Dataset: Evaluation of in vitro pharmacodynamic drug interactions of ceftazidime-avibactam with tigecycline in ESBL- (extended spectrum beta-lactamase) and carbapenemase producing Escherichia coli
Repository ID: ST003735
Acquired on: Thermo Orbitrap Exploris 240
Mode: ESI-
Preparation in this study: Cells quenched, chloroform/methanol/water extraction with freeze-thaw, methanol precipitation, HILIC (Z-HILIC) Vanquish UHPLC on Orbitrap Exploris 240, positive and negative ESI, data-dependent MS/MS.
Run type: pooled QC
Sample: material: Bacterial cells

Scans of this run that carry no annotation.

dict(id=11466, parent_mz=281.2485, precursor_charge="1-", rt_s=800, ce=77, peaks=[(281.248, 1000), (122.234, 122)])

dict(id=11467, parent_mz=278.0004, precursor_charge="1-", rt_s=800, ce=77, peaks=[(85.348, 596), (74.565, 585), (61.988, 1000)])

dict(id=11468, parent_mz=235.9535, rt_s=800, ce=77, peaks=[(232.758, 420), (177.091, 439), (98.789, 389), (72.564, 457), (71.220, 408), (62.232, 437), (59.014, 1000), (58.422, 488), (55.720, 430), (54.414, 433)])

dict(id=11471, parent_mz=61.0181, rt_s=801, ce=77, peaks=[(61.018, 1000)])

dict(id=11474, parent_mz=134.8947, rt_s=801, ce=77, peaks=[(134.895, 1000), (99.926, 133), (96.963, 23)])

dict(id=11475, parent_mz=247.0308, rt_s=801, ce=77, peaks=[(173.111, 319), (151.866, 268), (124.020, 759), (77.011, 1000), (64.953, 258), (55.971, 251)])

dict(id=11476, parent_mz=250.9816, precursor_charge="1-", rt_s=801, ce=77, peaks=[(245.304, 1000), (193.162, 916), (163.917, 965), (126.599, 981), (76.833, 992), (64.630, 870), (55.272, 907)])

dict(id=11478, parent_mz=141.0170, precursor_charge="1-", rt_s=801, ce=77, peaks=[(136.042, 233), (60.017, 1000), (59.014, 835), (50.971, 260)])

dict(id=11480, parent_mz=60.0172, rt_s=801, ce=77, peaks=[(60.017, 1000)])

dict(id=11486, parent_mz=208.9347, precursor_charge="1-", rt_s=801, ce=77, peaks=[(157.388, 919), (73.858, 1000), (66.410, 754), (52.308, 956)])

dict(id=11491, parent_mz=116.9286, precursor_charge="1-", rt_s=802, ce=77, peaks=[(116.929, 1000), (114.932, 22), (99.926, 289), (73.030, 249)])

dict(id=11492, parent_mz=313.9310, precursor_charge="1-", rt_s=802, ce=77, peaks=[(138.719, 163), (94.093, 162), (77.568, 163), (76.582, 155), (61.988, 1000), (61.356, 175)])

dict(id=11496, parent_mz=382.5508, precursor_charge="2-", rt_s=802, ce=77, peaks=[(344.223, 537), (277.685, 482), (159.071, 526), (134.048, 1000), (106.241, 529), (94.968, 530), (94.960, 544)])

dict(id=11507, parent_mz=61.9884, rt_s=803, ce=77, peaks=[(61.988, 1000), (45.993, 67)])

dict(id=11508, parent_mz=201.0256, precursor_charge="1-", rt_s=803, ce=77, peaks=[(157.037, 46), (152.783, 45), (133.258, 47), (59.014, 1000)])

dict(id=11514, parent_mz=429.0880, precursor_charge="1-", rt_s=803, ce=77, peaks=[(379.786, 457), (169.416, 511), (168.607, 487), (128.036, 1000), (73.388, 470), (57.225, 464)])

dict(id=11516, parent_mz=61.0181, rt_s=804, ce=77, peaks=[(61.018, 1000)])

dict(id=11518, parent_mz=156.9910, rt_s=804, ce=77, peaks=[(106.463, 76), (82.856, 68), (59.014, 1000), (51.566, 61)])

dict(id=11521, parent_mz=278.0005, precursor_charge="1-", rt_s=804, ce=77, peaks=[(198.702, 842), (121.415, 780), (118.032, 1000), (82.705, 832), (66.005, 813), (61.589, 883), (59.355, 950), (57.163, 867), (56.336, 798)])

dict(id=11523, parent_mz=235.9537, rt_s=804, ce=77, peaks=[(112.008, 360), (107.623, 337), (94.176, 322), (59.014, 1000)])

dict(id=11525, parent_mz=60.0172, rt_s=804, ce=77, peaks=[(60.017, 1000)])

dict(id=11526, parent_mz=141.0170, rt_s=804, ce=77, peaks=[(59.014, 1000)])

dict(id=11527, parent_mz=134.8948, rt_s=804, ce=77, peaks=[(134.895, 1000), (99.926, 156), (49.075, 19)])

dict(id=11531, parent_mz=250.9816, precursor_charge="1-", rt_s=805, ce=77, peaks=[(91.254, 1000), (54.020, 935)])

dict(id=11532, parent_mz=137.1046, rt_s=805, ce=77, peaks=[(137.105, 1000), (128.867, 100), (99.926, 361), (94.981, 231), (76.970, 181), (61.089, 102)])

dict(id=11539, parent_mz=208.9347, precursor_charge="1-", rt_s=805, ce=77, peaks=[(111.531, 763), (102.047, 802), (83.150, 1000), (79.541, 750), (70.542, 788), (70.234, 904), (61.442, 848), (52.689, 792)])

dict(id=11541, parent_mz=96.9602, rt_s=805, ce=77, peaks=[(96.960, 1000), (79.957, 261), (78.959, 969), (41.963, 32)])

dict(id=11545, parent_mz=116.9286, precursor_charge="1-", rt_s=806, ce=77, peaks=[(116.929, 1000), (104.949, 33), (99.926, 451), (73.030, 271)])

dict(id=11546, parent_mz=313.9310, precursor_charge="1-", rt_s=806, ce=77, peaks=[(295.100, 178), (166.004, 170), (144.484, 200), (136.721, 176), (63.616, 179), (61.988, 1000)])

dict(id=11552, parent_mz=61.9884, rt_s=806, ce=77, peaks=[(61.988, 1000), (45.993, 69)])

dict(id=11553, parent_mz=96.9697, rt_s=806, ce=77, peaks=[(96.969, 344), (79.957, 517), (78.959, 1000)])

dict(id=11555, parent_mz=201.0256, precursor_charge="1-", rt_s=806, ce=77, peaks=[(201.026, 56), (195.768, 42), (185.465, 42), (141.583, 49), (112.735, 45), (66.325, 44), (66.275, 42), (59.014, 1000)])

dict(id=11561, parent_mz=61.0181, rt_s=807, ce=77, peaks=[(61.018, 1000)])

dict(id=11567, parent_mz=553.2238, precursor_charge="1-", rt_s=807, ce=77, peaks=[(553.228, 1000), (405.379, 531), (235.373, 454), (104.639, 475), (95.322, 428), (93.730, 413), (88.311, 440), (71.158, 400), (66.011, 415)])

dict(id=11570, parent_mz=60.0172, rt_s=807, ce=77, peaks=[(60.017, 1000)])

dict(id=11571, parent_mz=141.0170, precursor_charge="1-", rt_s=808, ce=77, peaks=[(59.014, 1000)])

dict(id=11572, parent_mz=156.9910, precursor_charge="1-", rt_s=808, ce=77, peaks=[(126.618, 79), (91.503, 61), (65.567, 62), (63.731, 70), (62.347, 76), (59.181, 74), (59.014, 1000)])

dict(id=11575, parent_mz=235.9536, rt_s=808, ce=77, peaks=[(168.090, 429), (109.176, 442), (84.795, 404), (78.671, 436), (59.014, 1000)])

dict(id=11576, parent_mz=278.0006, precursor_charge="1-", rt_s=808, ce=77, peaks=[(138.220, 750), (117.758, 1000), (117.713, 802), (98.418, 897), (95.053, 846), (93.542, 764), (90.291, 945), (65.525, 912), (65.338, 868), (64.713, 834)])

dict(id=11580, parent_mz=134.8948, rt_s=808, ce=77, peaks=[(134.895, 1000), (99.926, 116)])

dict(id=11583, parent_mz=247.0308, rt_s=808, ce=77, peaks=[(221.225, 461), (204.080, 391), (135.031, 346), (127.158, 367), (124.020, 1000), (77.011, 789)])

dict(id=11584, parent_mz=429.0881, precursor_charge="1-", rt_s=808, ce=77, peaks=[(272.090, 641), (175.019, 543), (143.047, 587), (128.035, 1000)])

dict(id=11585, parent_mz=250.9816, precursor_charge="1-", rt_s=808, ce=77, peaks=[(123.072, 1000), (121.088, 905), (110.426, 890), (104.024, 908), (98.531, 989), (63.571, 889)])

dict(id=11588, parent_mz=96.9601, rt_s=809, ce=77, peaks=[(96.960, 1000), (79.957, 197), (78.959, 147), (76.970, 6)])

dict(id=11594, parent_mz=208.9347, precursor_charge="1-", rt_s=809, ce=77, peaks=[(153.438, 1000), (90.895, 770), (90.815, 853), (86.967, 767)])

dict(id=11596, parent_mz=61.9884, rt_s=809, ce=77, peaks=[(61.988, 1000), (45.993, 63)])

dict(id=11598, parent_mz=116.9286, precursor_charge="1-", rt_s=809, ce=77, peaks=[(116.929, 1000), (99.926, 275), (73.030, 103), (69.887, 18), (59.014, 22)])

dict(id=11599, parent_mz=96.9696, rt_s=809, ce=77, peaks=[(79.957, 1000), (78.959, 725)])

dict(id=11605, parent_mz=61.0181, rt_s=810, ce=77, peaks=[(61.018, 1000)])

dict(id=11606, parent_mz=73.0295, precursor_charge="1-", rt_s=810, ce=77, peaks=[(73.030, 1000), (72.993, 70), (71.861, 57)])

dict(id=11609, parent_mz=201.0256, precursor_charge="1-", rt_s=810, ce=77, peaks=[(201.027, 82), (157.036, 63), (123.751, 44), (83.404, 48), (59.014, 1000), (58.801, 45), (55.243, 39), (47.482, 38)])

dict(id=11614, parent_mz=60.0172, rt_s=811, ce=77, peaks=[(60.017, 1000)])

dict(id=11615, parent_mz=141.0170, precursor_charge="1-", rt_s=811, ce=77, peaks=[(59.014, 1000)])

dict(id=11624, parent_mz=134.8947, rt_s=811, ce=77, peaks=[(134.895, 1000), (99.926, 130), (80.981, 10), (66.008, 10), (52.067, 10)])

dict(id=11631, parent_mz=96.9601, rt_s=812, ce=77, peaks=[(96.960, 1000), (79.957, 194), (78.959, 251), (76.970, 12)])

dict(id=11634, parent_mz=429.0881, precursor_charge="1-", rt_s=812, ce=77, peaks=[(373.712, 358), (218.062, 336), (143.046, 688), (128.036, 1000)])

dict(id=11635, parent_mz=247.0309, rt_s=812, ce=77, peaks=[(149.426, 418), (124.020, 1000), (95.477, 328), (81.792, 361), (77.011, 712), (64.953, 441)])

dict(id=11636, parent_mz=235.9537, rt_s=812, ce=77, peaks=[(198.460, 813), (173.691, 762), (64.266, 659), (59.842, 791), (59.014, 1000)])

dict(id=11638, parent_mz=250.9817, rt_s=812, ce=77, peaks=[(167.211, 960), (87.971, 1000), (81.036, 840), (76.912, 850)])

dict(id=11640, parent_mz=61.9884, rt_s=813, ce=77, peaks=[(61.988, 1000), (45.994, 65)])
